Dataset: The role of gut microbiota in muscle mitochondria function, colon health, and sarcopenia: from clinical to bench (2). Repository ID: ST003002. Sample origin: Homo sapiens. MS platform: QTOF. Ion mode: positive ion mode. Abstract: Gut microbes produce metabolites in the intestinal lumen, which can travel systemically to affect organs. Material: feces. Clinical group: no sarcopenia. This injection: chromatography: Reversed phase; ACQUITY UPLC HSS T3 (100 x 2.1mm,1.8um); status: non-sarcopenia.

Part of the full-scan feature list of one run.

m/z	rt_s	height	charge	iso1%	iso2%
437.2	456	4.4e2	-	-	-
81.0	456	3.0e2	-	-	-
94.0	458	4.2e2	-	-	-
426.3	458	7.0e2	-	-	-
408.3	459	1.5e3	1	26	-
498.2	459	1.3e3	-	-	-
309.3	459	9.6e2	-	-	-
882.5	459	8.0e2	-	-	-
861.5	459	4.9e2	-	-	-
514.2	459	3.2e2	-	-	-
314.3	461	2.7e2	-	-	-
827.5	461	9.0e2	-	-	-
339.1	462	3.6e2	-	-	-
159.0	462	2.9e2	-	-	-
91.1	463	1.2e3	-	-	-
460.3	463	1.6e3	1	32	-
107.1	463	7.4e2	-	-	-
846.4	463	6.6e2	-	-	-
295.2	463	5.7e2	-	-	-
473.3	464	1.1e3	1	34	-
446.3	464	8.2e2	-	-	-
397.2	464	4.7e2	-	-	-
159.0	464	4.0e2	-	-	-
547.3	465	1.2e3	1	30	-
241.0	466	3.6e2	-	-	-
291.2	466	1.0e3	-	-	-
269.2	466	8.6e2	-	-	-
825.5	466	3.8e2	-	-	-
89.1	467	3.0e2	-	-	-
389.3	467	1.0e3	-	-	-
371.3	467	8.3e2	-	-	-
427.2	467	4.9e2	-	-	-
295.2	468	6.4e2	-	-	-
517.3	469	3.5e2	-	-	-
159.0	469	3.3e2	-	-	-
335.2	469	6.3e2	-	-	-
328.2	469	4.3e2	-	-	-
281.2	470	1.2e3	-	-	-
337.2	471	9.1e2	-	-	-
346.3	471	3.3e2	-	-	-
304.3	471	1.7e3	-	-	-
351.2	472	6.7e2	-	-	-
205.1	474	9.2e2	-	-	-
321.2	474	9.0e2	-	-	-
81.0	474	3.0e2	-	-	-
107.1	475	3.2e2	-	-	-
209.2	475	1.4e3	-	-	-
251.2	475	6.5e2	-	-	-
228.1	475	5.7e2	-	-	-
517.4	475	4.1e2	-	-	-
119.1	477	9.5e2	-	-	-
453.2	477	8.6e2	-	-	-
299.3	477	4.4e2	-	-	-
332.3	479	4.1e2	-	-	-
83.0	479	3.3e2	-	-	-
244.2	479	2.8e2	-	-	-
462.3	479	1.1e3	-	-	-
108.0	480	5.5e2	-	-	-
311.2	480	4.6e2	-	-	-
361.2	482	4.0e2	-	-	-
207.2	483	2.7e2	-	-	-
285.1	484	2.8e2	-	-	-
263.0	485	7.7e2	-	-	-
163.1	485	5.8e2	-	-	-
460.3	485	2.8e2	-	-	-
432.2	485	1.3e3	1	33	-
453.2	485	9.5e2	-	-	-
457.3	485	6.6e2	-	-	-
229.1	485	2.5e2	-	-	-
119.1	486	9.6e2	-	-	-
312.2	486	5.9e2	-	-	-
517.3	486	3.7e2	-	-	-
159.0	486	2.9e2	-	-	-
357.3	487	8.1e2	-	-	-
349.2	487	4.2e2	-	-	-
277.2	487	3.8e2	-	-	-
358.3	487	3.6e2	-	-	-
341.4	488	7.7e2	-	-	-
339.3	488	6.8e2	-	-	-
879.5	489	6.2e2	-	-	-
478.2	489	5.3e2	-	-	-
299.3	489	4.6e2	-	-	-
595.3	489	3.0e2	-	-	-
484.2	490	3.6e2	-	-	-
119.1	491	2.7e2	-	-	-
438.2	492	4.2e2	-	-	-
130.2	493	4.2e2	-	-	-
319.2	493	1.2e3	-	-	-
105.0	493	8.6e2	-	-	-
207.2	493	2.3e2	-	-	-
529.9	494	4.6e2	-	-	-
159.0	494	3.7e2	-	-	-
418.4	495	8.5e2	-	-	-
286.3	495	2.5e2	-	-	-
81.1	495	3.1e2	-	-	-
504.4	497	4.0e2	-	-	-
767.6	498	1.7e3	1	48	-
410.3	498	1.1e3	-	-	-
929.5	498	9.5e2	1	51	-
339.1	498	6.7e2	-	-	-
829.6	498	3.5e2	-	-	-
475.2	498	3.3e2	-	-	-
473.2	498	9.9e2	-	-	-
516.2	498	6.1e2	-	-	-
436.3	499	1.0e3	-	-	-
501.3	499	5.5e2	-	-	-
783.6	500	7.4e2	1	41	-
373.3	500	7.9e2	-	-	-
355.3	500	5.6e2	-	-	-
852.6	501	1.6e3	1	72	24
429.2	501	1.4e3	-	-	-
476.3	501	1.3e3	1	38	-
850.6	501	4.9e2	-	-	-
828.6	501	4.4e2	-	-	-
897.7	502	1.0e3	1	81	-
289.2	502	4.0e2	-	-	-
520.3	502	4.1e2	-	-	-
251.2	503	3.7e2	-	-	-
281.2	503	1.2e3	-	-	-
311.2	503	4.5e2	-	-	-
298.2	503	3.8e2	-	-	-
468.4	504	7.8e2	-	-	-
346.3	504	3.6e2	-	-	-
457.3	504	3.6e2	-	-	-
309.2	505	3.4e2	-	-	-
328.2	505	3.4e2	-	-	-
267.2	505	2.9e2	-	-	-
181.0	505	1.3e3	-	-	-
555.4	505	6.7e2	-	-	-
333.2	505	5.1e2	-	-	-
293.2	505	4.7e2	-	-	-
207.2	505	3.1e2	-	-	-
297.2	506	1.8e3	-	-	-
314.3	506	9.3e2	-	-	-
291.2	506	4.2e2	-	-	-
437.2	506	3.8e2	-	-	-
81.0	506	3.3e2	-	-	-
257.0	507	1.1e3	-	-	-
335.2	507	4.8e2	-	-	-
517.3	507	3.1e2	-	-	-
356.4	508	1.6e3	1	21	-
319.2	508	1.6e3	-	-	-
424.3	509	7.9e2	-	-	-
313.3	509	3.6e2	-	-	-
454.3	509	1.9e3	1	21	-
468.4	509	7.8e2	-	-	-
446.3	509	3.6e2	-	-	-
392.3	510	1.5e3	1	31	-
414.2	510	5.7e2	-	-	-
515.3	510	4.0e2	-	-	-
437.2	511	1.8e3	-	-	-
415.2	511	1.6e3	1	26	-
351.2	512	4.7e2	-	-	-
159.0	512	3.5e2	-	-	-
320.2	513	3.5e2	-	-	-
89.1	513	3.4e2	-	-	-
476.3	514	6.6e2	-	-	-
101.9	514	9.8e2	-	-	-
455.3	514	4.1e2	-	-	-
357.2	514	3.7e2	-	-	-
291.2	514	3.4e2	-	-	-
529.9	515	5.8e2	-	-	-
83.0	516	3.0e2	-	-	-
263.0	516	5.3e2	-	-	-
337.2	517	8.9e2	-	-	-
229.1	517	3.0e2	-	-	-
245.2	518	1.0e3	-	-	-
374.3	518	6.9e2	-	-	-
394.2	518	4.1e2	-	-	-
445.3	518	4.0e2	-	-	-
186.1	519	2.4e2	-	-	-
555.2	520	3.8e2	-	-	-
498.3	521	5.7e2	-	-	-
313.3	521	5.7e2	-	-	-
907.6	521	1.7e3	1	38	-
492.2	521	7.3e2	-	-	-
929.6	521	5.2e2	-	-	-
595.3	522	4.1e2	-	-	-
459.3	522	3.1e2	-	-	-
441.3	522	3.2e2	-	-	-
400.3	523	1.3e3	1	30	-
410.3	524	5.8e2	-	-	-
309.2	524	3.5e2	-	-	-
160.0	524	2.5e2	-	-	-
124.0	525	8.4e2	-	-	-
517.3	525	4.4e2	-	-	-
600.4	525	4.3e2	-	-	-
207.2	526	3.2e2	-	-	-
496.3	526	9.6e2	-	-	-
518.3	526	3.6e2	-	-	-
411.4	526	3.0e2	-	-	-
70.0	527	3.2e2	-	-	-
339.0	528	2.6e2	-	-	-
332.3	529	6.7e2	-	-	-
158.0	529	8.4e2	-	-	-
159.0	530	2.9e2	-	-	-
303.2	530	1.4e3	-	-	-
343.2	530	7.0e2	-	-	-
332.3	530	4.7e2	-	-	-
229.1	530	3.8e2	-	-	-
371.3	531	1.0e3	-	-	-
501.4	532	5.0e2	-	-	-
335.2	535	4.8e2	-	-	-
207.2	535	3.5e2	-	-	-
515.3	536	3.4e2	-	-	-
159.0	536	4.0e2	-	-	-
320.2	537	3.5e2	-	-	-
70.0	537	2.4e2	-	-	-
81.0	538	5.2e2	-	-	-
89.1	538	3.2e2	-	-	-
426.4	539	6.5e2	-	-	-
480.3	539	5.6e2	-	-	-
499.4	540	3.9e2	-	-	-
321.2	540	8.3e2	-	-	-
425.3	540	4.3e2	-	-	-
389.3	541	1.8e3	1	24	-
349.3	541	3.9e2	-	-	-
407.3	541	2.8e2	-	-	-
438.3	542	1.9e3	1	21	-
460.3	542	7.0e2	-	-	-
581.3	542	5.1e2	-	-	-
279.2	543	1.2e3	-	-	-
427.4	543	7.2e2	-	-	-
457.3	543	5.1e2	-	-	-
452.3	544	8.2e2	-	-	-
597.4	544	6.2e2	-	-	-
293.2	544	5.1e2	-	-	-
468.3	544	6.7e2	-	-	-
328.2	545	2.5e2	-	-	-
480.3	546	4.4e2	-	-	-
317.2	549	3.9e2	-	-	-
207.2	549	3.7e2	-	-	-
373.3	550	1.9e3	1	24	-
108.0	550	7.6e2	-	-	-
499.4	550	4.3e2	-	-	-
294.2	550	3.0e2	-	-	-
537.2	550	3.0e2	-	-	-
186.1	550	2.6e2	-	-	-
358.4	552	1.1e3	-	-	-
351.2	552	1.0e3	-	-	-
272.3	553	4.7e2	-	-	-
349.3	553	3.3e2	-	-	-
89.1	554	3.6e2	-	-	-
326.4	555	6.3e2	-	-	-
468.3	555	4.4e2	-	-	-
389.3	555	4.3e2	-	-	-
383.3	555	1.4e3	1	29	-
423.3	555	8.1e2	-	-	-
228.1	555	6.2e2	-	-	-
277.2	555	3.7e2	-	-	-
425.3	556	1.7e3	-	-	-
461.4	556	8.5e2	-	-	-
165.1	556	4.7e2	-	-	-
293.2	556	3.4e2	-	-	-
163.1	557	6.2e2	-	-	-
537.2	557	2.9e2	-	-	-
320.2	557	2.8e2	-	-	-
207.2	558	2.9e2	-	-	-
205.1	558	1.0e3	-	-	-
570.5	559	2.4e2	-	-	-
89.1	560	3.0e2	-	-	-
295.2	561	6.4e2	-	-	-
510.4	561	1.7e3	1	29	-
105.0	561	1.0e3	-	-	-
526.4	561	2.6e2	-	-	-
532.3	562	5.7e2	-	-	-
581.3	562	5.1e2	-	-	-
159.0	562	4.0e2	-	-	-
395.3	562	3.9e2	-	-	-
497.3	563	9.1e2	-	-	-
344.2	566	4.4e2	-	-	-
101.1	566	2.9e2	-	-	-
207.2	567	3.6e2	-	-	-
570.9	567	3.1e2	-	-	-
353.3	567	5.9e2	-	-	-
375.3	567	5.7e2	-	-	-
94.0	567	4.0e2	-	-	-
293.2	567	2.5e2	-	-	-
223.2	568	7.6e2	-	-	-
485.3	568	3.7e2	-	-	-
143.0	568	2.9e2	-	-	-
320.2	569	3.4e2	-	-	-
157.0	569	3.0e2	-	-	-
425.3	570	4.2e2	-	-	-
501.4	571	7.9e2	-	-	-
412.3	571	8.7e2	-	-	-
417.2	571	5.0e2	-	-	-
279.2	572	5.8e2	-	-	-
229.1	573	4.8e2	-	-	-
149.0	574	1.1e3	-	-	-
301.1	574	8.6e2	-	-	-
441.3	575	7.1e2	-	-	-
419.3	575	3.9e2	-	-	-
351.2	575	3.2e2	-	-	-
349.3	577	4.3e2	-	-	-
499.4	578	8.1e2	-	-	-
395.3	578	4.9e2	-	-	-
526.4	578	3.0e2	-	-	-
207.2	579	3.4e2	-	-	-
385.3	579	3.0e2	-	-	-
353.3	581	4.8e2	-	-	-
163.1	582	5.8e2	-	-	-
429.3	583	1.0e3	-	-	-
517.3	583	3.7e2	-	-	-
443.3	583	2.9e2	-	-	-
428.4	583	1.8e3	1	28	-
505.3	583	7.0e2	-	-	-
471.3	584	1.6e3	1	29	-
869.6	584	1.2e3	1	64	-
493.3	584	9.9e2	-	-	-
531.4	584	3.8e2	-	-	-
532.3	584	3.6e2	-	-	-
538.2	584	3.2e2	-	-	-
481.3	584	2.9e2	-	-	-
415.3	585	1.1e3	-	-	-
364.3	585	9.8e2	-	-	-
775.6	585	7.6e2	-	-	-
697.5	585	7.4e2	1	46	-
324.3	585	6.9e2	-	-	-
521.2	585	6.7e2	-	-	-
546.4	585	6.1e2	1	54	-
537.2	585	5.4e2	-	-	-
560.4	585	4.3e2	-	-	-
897.5	585	1.4e3	1	51	-
562.4	585	7.6e2	-	-	-
529.3	585	2.8e2	-	-	-
515.3	586	8.5e2	-	-	-
503.3	587	4.9e2	-	-	-
487.3	587	4.0e2	-	-	-
443.3	588	3.1e2	-	-	-
445.3	588	3.1e2	-	-	-
353.3	588	4.2e2	-	-	-
124.0	589	3.2e2	-	-	-
570.5	589	2.2e2	-	-	-
595.3	589	3.0e2	-	-	-
349.3	590	1.6e3	1	22	-
482.4	590	3.7e2	-	-	-
639.4	590	3.6e2	-	-	-
345.2	591	1.8e3	-	-	-
459.3	591	3.6e2	-	-	-
295.2	591	2.9e2	-	-	-
394.3	591	7.5e2	-	-	-
385.3	591	4.3e2	-	-	-
645.5	591	4.1e2	-	-	-
481.3	591	2.7e2	-	-	-
526.4	592	3.0e2	-	-	-
553.3	592	6.9e2	-	-	-
445.4	593	3.4e2	-	-	-
454.4	595	3.8e2	-	-	-
503.3	595	2.7e2	-	-	-
457.3	595	4.9e2	-	-	-
158.0	595	3.3e2	-	-	-
471.3	595	3.2e2	-	-	-
346.3	596	5.6e2	-	-	-
501.4	596	3.8e2	-	-	-
485.3	596	3.7e2	-	-	-
335.2	597	3.5e2	-	-	-
732.5	597	3.0e2	-	-	-
333.2	597	2.7e2	-	-	-
159.0	598	3.8e2	-	-	-
279.2	598	3.2e2	-	-	-
552.3	598	3.1e2	-	-	-
553.3	599	1.2e3	1	36	-
688.5	599	4.8e2	-	-	-
305.2	599	4.6e2	-	-	-
228.1	599	4.6e2	-	-	-
229.1	599	4.5e2	-	-	-
427.3	599	3.8e2	-	-	-
524.4	599	3.6e2	-	-	-
694.1	600	2.5e2	-	-	-
81.0	601	4.5e2	-	-	-
207.2	601	4.3e2	-	-	-
385.3	601	3.5e2	-	-	-
461.4	601	3.2e2	-	-	-
105.0	601	6.5e2	-	-	-
94.0	602	3.4e2	-	-	-
644.5	602	8.4e2	-	-	-
600.5	604	1.3e3	1	29	-
455.3	605	9.2e2	-	-	-
605.4	605	3.5e2	-	-	-
569.3	605	2.9e2	-	-	-
363.3	605	5.0e2	-	-	-
561.4	605	4.7e2	-	-	-
343.2	606	1.5e3	1	26	-
281.2	606	1.4e3	1	19	-
746.5	606	5.1e2	-	-	-
556.4	606	1.7e3	-	-	-
299.3	606	1.3e3	-	-	-
517.4	607	6.7e2	-	-	-
707.5	607	4.0e2	-	-	-
355.3	607	3.1e2	-	-	-
485.3	607	1.1e3	-	-	-
702.5	607	1.1e3	1	41	-
283.3	608	5.7e2	-	-	-
557.4	608	5.2e2	-	-	-
663.4	608	5.2e2	-	-	-
89.1	608	3.2e2	-	-	-
658.5	609	1.8e3	1	34	-
637.4	609	3.4e2	-	-	-
239.1	609	3.1e2	-	-	-
